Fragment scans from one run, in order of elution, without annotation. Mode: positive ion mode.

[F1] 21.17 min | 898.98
MAIN PEAKS [>20%]: 813.53 795.74 742.63 675.51 657.60 639.48 621.73 461.40 449.48 367.44 | OTHER PEAKS [<20%]: 880.11 831.80 829.44 814.16 769.72 751.87 747.74 746.21 733.45 658.53 628.50 599.29 597.55 533.49 523.67 425.31 349.21 281.13

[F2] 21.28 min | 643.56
MAIN PEAKS [>20%]: 522.50 521.34 419.28 215.15 | OTHER PEAKS [<20%]: 601.95 541.58 461.16 439.44 437.39 420.00 399.42 398.66 387.44 376.81 338.10 336.93 295.25 280.02 279.21 277.28 234.23 233.06 205.18 197.07 187.10 182.12

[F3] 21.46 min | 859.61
MAIN PEAKS [>20%]: 842.82 841.76 | OTHER PEAKS [<20%]: 816.77 815.54 809.82 798.23 729.62 716.78 676.56 640.44 613.66 603.72 589.64 573.51 565.68

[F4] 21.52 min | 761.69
MAIN PEAKS [>20%]: 761.66 744.67 743.62 | OTHER PEAKS [<20%]: 732.62 731.96 731.21 729.49 727.64 713.69 673.86 631.92 603.73 585.64 578.82 574.89 559.46 535.53 519.56 502.45 501.39 487.49 463.55 461.59 393.46 391.23 373.42 307.46 251.14

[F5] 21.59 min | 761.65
MAIN PEAKS [>20%]: 761.67 744.71 743.60 | OTHER PEAKS [<20%]: 746.21 731.77 730.61 729.50 713.85 711.71 673.74 643.49 629.60 615.91 560.59 559.65 535.36 503.28 502.52 501.42 487.49 483.75 463.52 419.37 407.42 392.36 391.48 390.36 251.27

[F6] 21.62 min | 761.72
MAIN PEAKS [>20%]: 761.67 744.76 743.66 | OTHER PEAKS [<20%]: 731.66 730.64 729.59 718.58 717.36 713.56 711.62 673.71 643.24 631.49 559.55 536.52 535.60 531.63 519.68 503.42 502.45 501.47 488.40 485.37 463.35 461.39 391.56 387.45 251.08

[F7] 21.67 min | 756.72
MAIN PEAKS [>20%]: 689.54 671.58 | OTHER PEAKS [<20%]: 747.63 725.09 707.62 703.90 694.23 690.49 672.69 653.50 635.93 514.37 495.57 463.32 461.57 447.44 445.33 443.68 433.43 429.19 407.43 401.36 331.20 317.24 285.16 265.25

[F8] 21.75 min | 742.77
MAIN PEAKS [>20%]: 675.52 657.44 643.72 639.47 461.43 449.33 | OTHER PEAKS [<20%]: 724.26 707.29 699.76 693.79 676.54 658.33 621.63 547.46 513.61 487.29 479.49 462.39 450.54 443.47 429.20 407.50 405.44 389.50 309.23 265.00

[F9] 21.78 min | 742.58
MAIN PEAKS [>20%]: 675.53 657.51 639.44 449.39 | OTHER PEAKS [<20%]: 693.48 689.47 674.89 643.57 640.86 621.57 613.57 603.81 575.42 559.70 531.37 511.47 485.33 469.32 461.42 441.55 405.38 389.11 377.40 371.42 349.48 331.27 309.27 265.37

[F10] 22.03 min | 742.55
MAIN PEAKS [>20%]: 675.46 657.51 449.39 | OTHER PEAKS [<20%]: 693.77 643.64 639.66 622.02 621.30 613.44 531.51 521.15 515.40 483.53 467.59 461.46 443.54 431.26 425.29 413.49 389.37 385.62 375.22 331.44 279.70 228.99

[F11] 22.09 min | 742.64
MAIN PEAKS [>20%]: 675.43 657.59 639.66 461.52 449.34 | OTHER PEAKS [<20%]: 699.99 676.20 658.32 653.67 643.58 621.76 531.93 530.98 505.30 497.20 495.47 473.25 469.64 450.02 447.35 443.42 431.14 407.38 405.46 331.24 317.67 273.37 251.48

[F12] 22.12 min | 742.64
MAIN PEAKS [>20%]: 675.54 657.59 639.41 461.33 449.46 | OTHER PEAKS [<20%]: 716.22 693.50 689.54 671.57 643.59 621.60 531.47 488.92 481.40 447.29 443.34 429.12 425.51 411.36 405.33 353.35 349.29 279.10 207.18

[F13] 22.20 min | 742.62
MAIN PEAKS [>20%]: 675.48 657.58 449.49 | OTHER PEAKS [<20%]: 693.24 643.73 639.63 621.60 613.42 533.51 531.41 495.56 461.40 446.78 444.25 429.43 407.44 405.34 349.45

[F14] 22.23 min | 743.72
MAIN PEAKS [>20%]: 676.57 658.60 643.74 640.66 | OTHER PEAKS [<20%]: 725.96 699.94 694.49 690.65 659.75 657.87 644.60 623.76 622.14 596.75 580.51 534.32 482.38 462.48 461.78 450.42 449.40 444.50 431.48 429.62 365.34 307.12 285.10 272.52

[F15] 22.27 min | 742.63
MAIN PEAKS [>20%]: 675.51 657.53 449.37 | OTHER PEAKS [<20%]: 724.72 699.47 693.50 683.37 676.74 658.23 639.49 621.35 613.62 577.15 568.11 531.41 515.56 513.54 485.54 481.37 461.45 447.49 443.33 417.86 405.37 369.17 349.44 331.15 251.18

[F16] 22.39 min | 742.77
MAIN PEAKS [>20%]: 675.48 657.47 449.42 | OTHER PEAKS [<20%]: 734.23 711.54 693.46 676.44 658.59 639.54 621.63 603.66 533.35 531.21 515.43 487.41 462.54 461.48 455.59 450.35 447.64 447.02 435.40 431.51 429.39 367.29 349.28 331.15 251.54

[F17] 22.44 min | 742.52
MAIN PEAKS [>20%]: 675.58 657.61 | OTHER PEAKS [<20%]: 693.55 643.87 639.57 621.41 595.53 533.24 531.36 461.46 457.46 449.34 443.55 389.19 365.50 265.20

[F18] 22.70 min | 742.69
MAIN PEAKS [>20%]: 675.60 657.54 | OTHER PEAKS [<20%]: 724.69 709.24 693.78 674.71 658.28 643.63 639.60 622.86 621.48 533.57 531.68 497.49 461.38 449.42 447.36 443.45 437.55 429.56 407.25 369.46 349.31 331.39 317.45 279.38 265.15 257.29

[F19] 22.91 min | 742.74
MAIN PEAKS [>20%]: 675.58 657.60 449.41 | OTHER PEAKS [<20%]: 708.65 693.46 676.60 658.50 643.52 639.43 621.79 531.55 530.20 515.23 513.78 490.60 479.60 461.56 450.37 443.61 429.41 418.71 405.41 395.59 390.41 349.26 289.41 265.18 253.07

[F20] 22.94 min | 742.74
MAIN PEAKS [>20%]: 675.50 657.52 461.48 449.38 | OTHER PEAKS [<20%]: 724.60 709.65 693.81 658.43 643.82 640.70 639.60 621.32 618.99 599.40 595.53 533.29 531.38 481.33 479.65 450.68 447.46 443.64 429.33 426.34 411.33 349.32 331.33 321.29

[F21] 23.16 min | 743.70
MAIN PEAKS [>20%]: 676.62 658.53 643.55 450.44 | OTHER PEAKS [<20%]: 743.68 699.78 677.80 675.98 671.63 644.55 640.76 640.08 622.41 534.58 512.60 497.67 462.20 461.47 449.38 448.46 444.51 434.19 430.57 406.41 390.21 388.35 378.54 319.54

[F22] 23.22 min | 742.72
MAIN PEAKS [>20%]: 675.57 657.50 639.53 449.36 | OTHER PEAKS [<20%]: 742.62 711.94 699.60 695.74 693.57 689.23 676.55 658.66 644.48 643.63 640.64 621.62 595.59 531.24 491.69 487.52 461.43 447.50 443.35 435.14 429.42 425.47 407.18 331.43

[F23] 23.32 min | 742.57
MAIN PEAKS [>20%]: 675.52 657.54 639.59 449.46 | OTHER PEAKS [<20%]: 724.83 699.70 689.40 643.63 621.62 603.90 533.26 531.90 531.15 515.67 482.25 481.32 469.36 461.49 447.76 443.47 435.65 431.60 429.27 389.31 349.39 291.21 247.24

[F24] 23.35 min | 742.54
MAIN PEAKS [>20%]: 675.61 657.61 449.39 | OTHER PEAKS [<20%]: 724.85 711.72 693.64 689.81 656.96 643.81 639.67 621.37 603.50 595.55 531.45 513.74 461.39 447.39 443.45 431.36 413.79 389.33 355.09 341.30

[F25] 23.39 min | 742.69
MAIN PEAKS [>20%]: 675.59 657.50 449.45 | OTHER PEAKS [<20%]: 707.40 693.71 676.79 658.64 643.87 639.56 621.61 595.66 577.61 531.55 523.60 495.46 479.59 462.63 461.46 447.41 431.47 429.32 413.35 407.46 387.47 383.58 349.30 345.21 331.50

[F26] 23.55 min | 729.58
MAIN PEAKS [>20%]: 686.62 685.63 | OTHER PEAKS [<20%]: 711.64 698.74 697.62 680.68 679.65 653.75 636.58 635.62 630.71 629.55 586.36 585.66 484.53 483.47

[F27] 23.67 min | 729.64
MAIN PEAKS [>20%]: 697.57 686.70 685.67 | OTHER PEAKS [<20%]: 711.94 698.56 680.65 679.66 657.83 654.67 653.71 635.57 630.71 629.64 585.97 585.37 501.40 483.43

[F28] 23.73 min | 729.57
MAIN PEAKS [>20%]: 697.71 686.69 685.64 | OTHER PEAKS [<20%]: 712.47 711.66 698.65 680.60 679.55 653.67 636.91 635.64 630.68 629.55 586.57 585.54 509.35 484.45 483.53 457.43

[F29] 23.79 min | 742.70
MAIN PEAKS [>20%]: 675.56 657.54 449.41 | OTHER PEAKS [<20%]: 724.75 711.64 699.63 694.39 693.58 689.52 676.55 658.43 644.47 643.72 639.43 621.66 613.90 530.69 515.75 495.52 461.39 447.52 444.42 435.20 431.34 429.62 413.11 407.39 389.47

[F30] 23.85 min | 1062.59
MAIN PEAKS [>20%]: 1044.73 995.62 977.72 | OTHER PEAKS [<20%]: 1043.91 994.33 963.94 959.79 941.97 804.52 781.30 769.88 765.44 763.59 747.44 730.77 657.55 639.64 629.34 621.49 461.38 449.21 443.60 431.15

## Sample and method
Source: Celastrus orbiculatus
Instrument: Thermo LTQ
Dataset: 20200424 Celastrace orbiculatus CBNU
Accession: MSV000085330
